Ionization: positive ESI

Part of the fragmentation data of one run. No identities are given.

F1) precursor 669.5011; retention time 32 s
{"masses": [667.477, 667.000, 640.991, 624.033, 623.030, 622.031, 609.916, 602.019, 540.000, 501.959, 309.951, 307.981, 286.015, 278.896], "heights": [10, 14, 13, 11, 10, 100, 8, 20, 11, 8, 8, 9, 10, 9]}

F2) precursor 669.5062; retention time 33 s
{"masses": [666.998, 657.984, 657.546, 641.715, 640.991, 622.028, 610.402, 603.025, 539.994, 341.288, 331.958, 273.006, 267.944, 236.794], "heights": [32, 12, 10, 8, 32, 100, 8, 10, 13, 13, 10, 8, 8, 7]}

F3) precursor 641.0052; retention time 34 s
{"masses": [641.002, 622.036, 603.036, 602.017, 562.996, 525.810, 518.000, 352.024, 348.999, 318.006, 313.185, 285.955, 279.916, 269.998], "heights": [96, 11, 23, 100, 12, 12, 14, 11, 15, 18, 13, 15, 15, 13]}

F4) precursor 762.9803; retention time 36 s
{"masses": [740.967, 739.960, 721.953, 705.995, 695.965, 678.961, 677.970, 631.940, 622.034, 602.015, 582.021, 540.011, 267.931, 250.915], "heights": [19, 100, 42, 12, 20, 10, 10, 12, 11, 26, 14, 27, 7, 9]}

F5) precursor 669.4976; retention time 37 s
{"masses": [666.998, 658.029, 657.986, 652.523, 641.508, 623.025, 622.029, 602.034, 541.014, 540.002, 415.977, 393.994, 373.966, 202.985], "heights": [15, 10, 11, 9, 10, 21, 100, 11, 12, 10, 10, 10, 10, 9]}

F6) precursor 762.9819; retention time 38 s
{"masses": [739.965, 722.957, 721.955, 696.981, 695.976, 678.959, 677.966, 629.962, 602.018, 540.005, 477.977, 457.989, 393.970, 373.955], "heights": [100, 16, 38, 14, 29, 15, 21, 20, 62, 40, 17, 13, 14, 18]}

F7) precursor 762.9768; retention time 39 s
{"masses": [740.965, 739.964, 721.957, 695.971, 693.968, 677.965, 622.036, 602.024, 540.002, 524.880, 478.033, 311.945, 309.950, 238.945], "heights": [10, 100, 34, 33, 12, 49, 20, 23, 8, 9, 7, 8, 8, 8]}

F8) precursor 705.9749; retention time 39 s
{"masses": [705.983, 678.985, 657.972, 645.009, 644.013, 622.031, 602.009, 552.037, 447.977, 398.019, 373.967, 86.099, 84.076, 83.026], "heights": [20, 4, 4, 25, 100, 8, 8, 6, 6, 6, 4, 6, 6, 5]}

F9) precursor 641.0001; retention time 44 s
{"masses": [641.005, 602.021, 571.329, 566.582, 540.001, 519.008, 480.018, 478.817, 350.958, 317.983, 270.003, 251.005, 247.902, 189.958], "heights": [100, 84, 14, 13, 12, 13, 16, 12, 15, 14, 12, 15, 16, 13]}

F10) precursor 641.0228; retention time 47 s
{"masses": [619.959, 602.033, 583.017, 582.012, 540.016, 538.018, 523.002, 520.008, 518.000, 479.985, 473.126, 455.986, 328.021, 214.924], "heights": [21, 100, 18, 45, 21, 29, 18, 23, 21, 33, 21, 18, 34, 22]}

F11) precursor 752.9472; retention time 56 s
{"masses": [749.952, 731.939, 730.969, 729.935, 711.921, 709.930, 705.983, 602.023, 540.005, 475.983, 302.856, 297.964, 228.908, 129.053], "heights": [12, 18, 12, 100, 25, 16, 12, 28, 21, 14, 12, 13, 17, 44]}

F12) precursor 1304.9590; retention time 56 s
{"masses": [1304.958, 1164.615, 1160.054, 1021.651, 711.948, 703.955, 701.961, 688.919, 622.050, 602.025, 583.033, 582.011, 540.008, 472.956], "heights": [19, 8, 9, 8, 22, 20, 100, 7, 12, 17, 7, 8, 7, 7]}

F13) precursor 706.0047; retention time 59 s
{"masses": [685.980, 665.969, 646.032, 645.004, 644.007, 630.407, 622.040, 602.027, 522.962, 474.844, 245.950, 229.918, 152.011, 88.077], "heights": [8, 6, 9, 11, 100, 7, 6, 9, 5, 5, 8, 6, 6, 9]}

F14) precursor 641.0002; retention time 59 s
{"masses": [641.000, 602.020, 582.030, 577.449, 521.004, 496.903, 492.734, 355.957, 338.720, 308.020, 290.008, 288.995, 265.950, 241.956], "heights": [100, 69, 9, 8, 9, 9, 10, 10, 10, 9, 11, 13, 13, 14]}

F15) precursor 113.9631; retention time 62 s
{"masses": [113.963, 108.962, 100.944, 90.948, 86.060], "heights": [100, 4, 12, 54, 5]}

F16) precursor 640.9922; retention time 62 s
{"masses": [638.977, 616.999, 603.019, 602.020, 597.953, 540.009, 532.898, 437.985, 422.053, 373.969, 271.927, 172.962, 164.955, 124.980], "heights": [13, 14, 37, 100, 14, 14, 16, 13, 18, 17, 18, 13, 14, 14]}

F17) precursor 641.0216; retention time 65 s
{"masses": [622.043, 602.083, 602.031, 591.522, 549.703, 538.007, 506.775, 497.974, 308.944, 276.067, 254.915, 247.936, 218.965, 186.952], "heights": [23, 24, 100, 16, 16, 17, 17, 18, 16, 20, 18, 16, 20, 18]}

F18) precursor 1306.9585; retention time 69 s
{"masses": [1306.972, 1304.965, 957.286, 860.518, 713.954, 711.955, 704.957, 703.956, 702.943, 701.967, 643.997, 622.043, 602.022, 583.019], "heights": [30, 28, 9, 9, 15, 54, 12, 43, 9, 100, 14, 25, 20, 11]}

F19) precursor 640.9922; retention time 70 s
{"masses": [640.990, 603.034, 602.025, 597.896, 579.949, 547.047, 542.025, 538.938, 393.973, 362.872, 353.959, 288.949, 274.927, 269.947], "heights": [62, 15, 100, 16, 15, 21, 15, 16, 24, 17, 16, 20, 16, 18]}

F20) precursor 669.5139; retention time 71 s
{"masses": [667.973, 667.932, 667.000, 658.508, 623.071, 623.029, 622.031, 540.035, 477.992, 349.914, 266.908, 212.924, 186.963, 164.958], "heights": [8, 8, 16, 8, 9, 10, 100, 13, 16, 9, 7, 9, 9, 8]}

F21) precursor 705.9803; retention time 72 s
{"masses": [705.976, 687.002, 685.978, 661.516, 647.818, 645.957, 645.019, 644.013, 602.018, 561.975, 477.992, 328.757, 268.940, 84.051], "heights": [50, 11, 8, 8, 10, 8, 31, 100, 22, 9, 8, 8, 9, 11]}

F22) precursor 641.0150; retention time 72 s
{"masses": [631.000, 617.995, 602.020, 600.949, 483.730, 453.987, 436.041, 413.982, 387.217, 294.947, 269.936, 248.985, 230.926, 145.934], "heights": [15, 21, 100, 15, 15, 20, 14, 16, 15, 15, 14, 14, 19, 19]}

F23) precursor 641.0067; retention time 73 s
{"masses": [641.002, 637.949, 620.001, 603.031, 602.020, 593.644, 582.028, 537.841, 436.972, 435.975, 350.972, 250.116, 225.927, 178.929], "heights": [100, 10, 11, 12, 46, 14, 12, 12, 10, 11, 14, 13, 10, 18]}

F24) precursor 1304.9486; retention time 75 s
{"masses": [1304.949, 919.094, 860.146, 711.957, 709.522, 704.972, 703.966, 702.963, 701.959, 637.927, 622.034, 484.549, 457.978, 394.972], "heights": [25, 7, 6, 27, 6, 7, 21, 18, 100, 10, 21, 6, 9, 8]}

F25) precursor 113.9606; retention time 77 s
{"masses": [113.964, 108.959, 100.943, 90.948, 74.951], "heights": [100, 6, 18, 52, 8]}

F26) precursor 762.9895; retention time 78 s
{"masses": [740.978, 739.967, 721.954, 695.984, 677.954, 675.968, 666.973, 622.031, 602.024, 539.997, 499.999, 476.000, 373.965, 245.937], "heights": [9, 100, 48, 14, 24, 12, 8, 9, 26, 8, 8, 8, 11, 9]}

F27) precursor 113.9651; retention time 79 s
{"masses": [113.963, 105.003, 100.941, 91.949, 90.947, 89.960], "heights": [100, 9, 32, 6, 49, 6]}

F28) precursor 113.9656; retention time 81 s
{"masses": [113.963, 90.948], "heights": [100, 79]}

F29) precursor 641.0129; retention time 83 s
{"masses": [641.003, 638.980, 619.962, 604.037, 602.034, 582.014, 567.399, 562.408, 547.415, 523.789, 436.964, 436.045, 290.930, 189.959], "heights": [100, 10, 16, 13, 60, 10, 9, 11, 9, 13, 10, 13, 11, 10]}

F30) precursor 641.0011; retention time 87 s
{"masses": [641.010, 637.965, 631.015, 603.175, 602.018, 582.014, 540.010, 435.991, 310.980, 305.874, 280.930, 244.924, 228.969, 228.849], "heights": [100, 12, 12, 10, 56, 30, 12, 8, 11, 12, 8, 10, 9, 9]}

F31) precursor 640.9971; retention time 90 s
{"masses": [641.003, 628.818, 603.019, 602.017, 601.982, 570.670, 542.039, 540.004, 538.868, 518.997, 296.936, 290.010, 212.920, 202.960], "heights": [100, 10, 10, 47, 19, 10, 15, 13, 11, 15, 17, 10, 12, 12]}

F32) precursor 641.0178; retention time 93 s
{"masses": [638.979, 637.973, 622.039, 602.026, 582.017, 524.958, 498.016, 457.977, 452.298, 397.971, 327.991, 307.996, 289.965, 245.822], "heights": [11, 14, 18, 100, 13, 14, 13, 13, 12, 12, 18, 13, 14, 13]}

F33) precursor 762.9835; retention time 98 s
{"masses": [740.961, 739.961, 737.968, 721.956, 705.979, 695.981, 677.966, 622.031, 602.019, 540.005, 455.985, 393.964, 275.052, 269.937], "heights": [17, 100, 28, 41, 19, 28, 28, 13, 48, 22, 15, 17, 12, 14]}

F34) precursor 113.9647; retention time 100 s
{"masses": [113.964, 100.945, 90.948], "heights": [98, 15, 100]}

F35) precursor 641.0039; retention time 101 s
{"masses": [641.000, 622.038, 602.027, 532.324, 513.162, 511.808, 457.995, 436.001, 409.916, 341.380, 246.914, 227.959, 227.919, 165.929], "heights": [100, 15, 39, 9, 12, 13, 10, 9, 9, 14, 12, 10, 11, 9]}

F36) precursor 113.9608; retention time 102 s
{"masses": [113.963, 108.958, 101.942, 100.944, 96.928, 91.948, 90.947, 74.935], "heights": [100, 4, 3, 19, 3, 3, 33, 4]}

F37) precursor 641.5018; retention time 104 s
{"masses": [641.502, 639.977, 622.029, 603.025, 602.016, 581.999, 507.979, 497.981, 473.790, 435.998, 314.898, 269.946, 206.966, 170.999], "heights": [45, 21, 22, 23, 100, 23, 21, 16, 17, 23, 17, 16, 16, 20]}

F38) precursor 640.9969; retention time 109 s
{"masses": [641.004, 617.918, 603.045, 602.016, 582.004, 540.017, 539.910, 526.801, 518.011, 439.971, 437.966, 418.804, 228.982, 191.959], "heights": [100, 5, 8, 14, 5, 5, 6, 6, 8, 7, 5, 5, 5, 4]}

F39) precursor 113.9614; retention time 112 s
{"masses": [113.963, 108.957, 107.955, 100.943, 91.946, 90.948], "heights": [100, 10, 5, 28, 4, 44]}

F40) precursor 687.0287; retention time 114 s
{"masses": [678.503, 667.983, 666.999, 658.518, 658.476, 657.993, 648.984, 622.034, 602.024, 582.007, 540.007, 520.000, 477.983, 377.014], "heights": [12, 15, 100, 12, 14, 24, 12, 49, 42, 11, 60, 21, 13, 18]}

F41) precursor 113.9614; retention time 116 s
{"masses": [113.964, 100.943, 91.946, 90.947, 89.942, 83.061], "heights": [100, 12, 3, 35, 2, 2]}

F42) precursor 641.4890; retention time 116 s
{"masses": [602.025, 582.040, 571.811, 562.014, 517.995, 483.022, 394.741, 331.950, 328.993, 288.720, 245.938, 201.963, 186.963, 175.035], "heights": [100, 19, 20, 18, 20, 18, 17, 18, 18, 17, 20, 18, 19, 17]}

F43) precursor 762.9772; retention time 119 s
{"masses": [740.969, 739.964, 737.972, 722.956, 722.058, 721.951, 695.974, 677.965, 675.982, 629.951, 602.024, 540.005, 457.984, 445.654], "heights": [13, 100, 15, 10, 7, 52, 26, 29, 8, 9, 19, 13, 7, 7]}

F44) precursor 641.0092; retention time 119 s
{"masses": [641.000, 622.038, 619.065, 602.018, 582.020, 562.008, 519.996, 518.015, 480.984, 453.987, 416.042, 373.966, 263.280, 253.941], "heights": [100, 18, 14, 66, 16, 14, 18, 14, 20, 13, 13, 15, 14, 14]}

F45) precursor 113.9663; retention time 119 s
{"masses": [113.963, 108.959, 101.941, 100.944, 90.948, 79.054], "heights": [100, 5, 4, 13, 40, 5]}

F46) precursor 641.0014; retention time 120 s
{"masses": [640.999, 602.029, 582.021, 563.759, 542.034, 531.426, 455.995, 331.077, 327.817, 321.945, 319.994, 245.946, 214.985, 188.920], "heights": [100, 55, 12, 8, 9, 7, 9, 6, 8, 6, 7, 9, 7, 8]}

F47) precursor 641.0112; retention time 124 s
{"masses": [641.003, 639.386, 602.022, 582.011, 542.966, 542.043, 518.001, 470.791, 457.962, 439.974, 351.968, 270.912, 238.897, 202.958], "heights": [100, 11, 64, 31, 11, 16, 14, 10, 14, 10, 12, 9, 9, 12]}

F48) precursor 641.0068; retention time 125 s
{"masses": [641.002, 602.020, 583.090, 582.018, 540.002, 522.617, 495.795, 486.791, 478.004, 371.963, 349.003, 331.957, 307.989, 252.882], "heights": [100, 38, 7, 9, 9, 7, 8, 6, 7, 6, 6, 10, 6, 6]}

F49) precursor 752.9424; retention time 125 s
{"masses": [752.954, 747.963, 731.923, 730.947, 729.935, 727.940, 711.928, 709.926, 623.031, 602.019, 540.004, 403.021, 290.863, 129.052], "heights": [8, 10, 11, 21, 100, 10, 18, 22, 10, 27, 28, 8, 9, 28]}

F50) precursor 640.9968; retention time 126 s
{"masses": [641.000, 621.995, 602.978, 602.021, 601.849, 549.970, 542.032, 541.998, 467.903, 331.973, 291.928, 228.911, 190.124, 185.950], "heights": [100, 12, 10, 52, 11, 9, 11, 11, 10, 12, 11, 13, 13, 13]}

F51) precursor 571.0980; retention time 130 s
{"masses": [395.007, 303.065, 302.078, 301.072, 293.011], "heights": [3, 4, 17, 100, 28]}

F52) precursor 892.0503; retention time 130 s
{"masses": [623.034, 622.028, 540.000, 475.996, 273.026, 272.037, 271.031, 156.011], "heights": [18, 100, 4, 3, 4, 4, 49, 14]}

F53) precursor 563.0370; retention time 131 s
{"masses": [398.479, 362.939, 309.012, 308.979, 295.013, 294.014, 293.013, 156.009], "heights": [4, 3, 3, 5, 14, 17, 100, 4]}

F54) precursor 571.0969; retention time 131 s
{"masses": [542.974, 533.907, 476.223, 459.243, 454.875, 360.973, 323.152, 303.065, 302.081, 301.073, 294.025, 293.011, 265.096, 224.981], "heights": [6, 7, 5, 7, 5, 5, 5, 8, 12, 100, 9, 19, 5, 5]}

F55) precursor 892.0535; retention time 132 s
{"masses": [623.035, 622.028, 539.997, 351.961, 289.944, 273.026, 272.034, 271.032, 156.010], "heights": [13, 100, 9, 5, 3, 6, 10, 58, 9]}

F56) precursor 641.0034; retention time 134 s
{"masses": [641.001, 639.069, 635.467, 603.030, 602.027, 538.008, 523.865, 520.999, 517.994, 474.016, 456.022, 397.190, 393.974, 248.918], "heights": [100, 10, 8, 13, 49, 8, 9, 7, 8, 9, 7, 7, 13, 8]}

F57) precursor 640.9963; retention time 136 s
{"masses": [640.999, 638.024, 617.958, 603.034, 602.023, 582.008, 562.003, 524.023, 518.002, 455.979, 356.046, 332.927, 267.941, 212.913], "heights": [100, 5, 5, 6, 27, 6, 10, 5, 8, 5, 4, 4, 6, 4]}

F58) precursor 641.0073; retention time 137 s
{"masses": [641.006, 637.972, 603.025, 602.965, 602.022, 590.109, 582.019, 518.006, 478.574, 475.990, 351.958, 311.941, 267.944, 232.973], "heights": [100, 11, 12, 10, 81, 11, 18, 14, 11, 14, 14, 10, 13, 10]}

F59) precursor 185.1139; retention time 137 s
{"masses": [185.113, 182.120, 169.946, 163.938, 163.119, 160.969, 145.928, 143.960, 142.962, 132.950, 118.965, 114.956, 113.963, 111.118], "heights": [100, 9, 17, 13, 9, 13, 11, 31, 18, 10, 10, 12, 9, 9]}

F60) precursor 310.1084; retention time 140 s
{"masses": [310.107, 287.836, 282.071, 238.084, 210.980, 210.092, 210.061, 199.891, 182.053, 159.966, 149.961, 136.976, 118.951, 83.086], "heights": [100, 7, 12, 9, 7, 14, 12, 6, 11, 8, 8, 6, 6, 7]}
